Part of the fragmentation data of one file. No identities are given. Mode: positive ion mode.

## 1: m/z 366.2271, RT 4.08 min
LARGE (>50%): 209.096 304.243 199.113 282.763 190.033

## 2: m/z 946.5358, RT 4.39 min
LARGE (>50%): 85.028 71.049
MEDIUM (15-50%): 69.033 95.085 135.116 419.445 83.049 374.975 148.809 246.975 97.028
SMALL (<15%): 75.006 125.907

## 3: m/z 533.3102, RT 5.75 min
LARGE (>50%): 185.096 121.101 81.070 169.101 157.101
MEDIUM (15-50%): 173.096 241.158 105.070 211.148 199.111 171.117 93.070 95.085 119.085 85.028 145.101 197.132 69.070 213.127 183.117 159.117 143.086

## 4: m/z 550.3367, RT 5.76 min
LARGE (>50%): 241.159 121.101 81.070 211.148 185.096
MEDIUM (15-50%): 197.133 225.128 95.086 213.127 173.096 281.189 171.117 157.101 183.117 299.200 243.137 199.111 253.195 239.144 169.101 69.070 173.132

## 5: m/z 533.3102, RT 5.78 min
LARGE (>50%): 185.096 121.101 81.070 169.101 157.101 173.096
MEDIUM (15-50%): 199.111 211.148 85.028 119.085 241.158 105.070 171.117 69.070 95.086 197.132 93.070 183.117 145.101 213.127 143.086 131.085

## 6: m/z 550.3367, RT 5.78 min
LARGE (>50%): 121.101 185.097 81.070 169.101 157.101 211.148
MEDIUM (15-50%): 95.085 241.159 183.118 197.132 173.096 85.028 119.086 145.101 159.117 69.034 199.113 155.086 107.086 173.131 187.111 221.127

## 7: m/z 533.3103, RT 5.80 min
LARGE (>50%): 105.070 169.101 81.070 157.101 143.085 155.085 91.054 142.078
MEDIUM (15-50%): 79.054 119.085 185.096 131.085 145.101 93.070 67.054 156.094 129.070 121.101 181.101 171.080 85.028 173.096

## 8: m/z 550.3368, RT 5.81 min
LARGE (>50%): 158.911 254.854 282.259 92.091 125.026 59.890 61.017

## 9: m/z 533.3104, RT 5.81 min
LARGE (>50%): 241.158 121.101 185.096 211.148 81.070
MEDIUM (15-50%): 197.132 213.127 95.086 199.112 157.101 169.101 173.096 215.070 85.028 119.085 225.127 239.142 69.033 107.085 183.116 69.070 173.132

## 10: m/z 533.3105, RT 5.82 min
LARGE (>50%): 185.096 121.101 81.070 157.101 169.101
MEDIUM (15-50%): 211.149 173.096 197.132 119.085 105.070 199.111 93.070 131.086 171.116 241.158 145.101 69.070 213.127 155.085 161.096 159.117 85.028

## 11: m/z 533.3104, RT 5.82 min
LARGE (>50%): 105.070 157.101 91.054 169.101 81.070 185.097 143.085 79.054 119.085 142.077 155.086 145.101 67.054 156.093
MEDIUM (15-50%): 131.085 129.070 93.070 107.086 170.109 85.028 167.086 128.062

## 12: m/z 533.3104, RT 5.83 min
LARGE (>50%): 241.158 121.101 185.096 81.070 215.090 281.191
MEDIUM (15-50%): 173.096 211.148 213.127 69.070 215.066 157.100 197.133 239.142 119.086 199.111 169.101 95.085 304.251 183.117 161.096 171.116

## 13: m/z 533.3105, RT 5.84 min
LARGE (>50%): 185.096 121.101 169.101 157.100
MEDIUM (15-50%): 81.070 145.101 213.164 159.116 85.028 119.085 93.070 173.095 221.139 213.127 241.160 95.086 211.147 105.070 197.131 171.115 69.070 164.959

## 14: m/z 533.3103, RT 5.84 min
LARGE (>50%): 215.023 105.070
MEDIUM (15-50%): 81.070 93.070 157.102 142.077 155.086 143.086 85.028 91.054 145.101 119.086 79.054
SMALL (<15%): 131.086 169.101 117.070 156.093 167.087 173.096 170.109 128.062 181.100

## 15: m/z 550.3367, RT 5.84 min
LARGE (>50%): 427.431 100.304 52.067

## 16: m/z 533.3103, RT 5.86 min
LARGE (>50%): 215.080 241.159
MEDIUM (15-50%): 211.148 121.101 169.101 185.097 159.116 304.240 215.061 81.070 304.276 157.101
SMALL (<15%): 258.061 95.085 185.131 212.025 104.013

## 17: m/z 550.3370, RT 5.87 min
LARGE (>50%): 221.149 63.817 246.403 78.388 79.497 95.293 118.804 50.021 78.514 91.122 94.270 67.620

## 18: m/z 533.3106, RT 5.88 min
LARGE (>50%): 157.102 185.096 277.886 81.070 69.033 81.046 113.004

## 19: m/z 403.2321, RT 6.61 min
LARGE (>50%): 129.018
MEDIUM (15-50%): 139.002
SMALL (<15%): 221.141 139.855 54.989
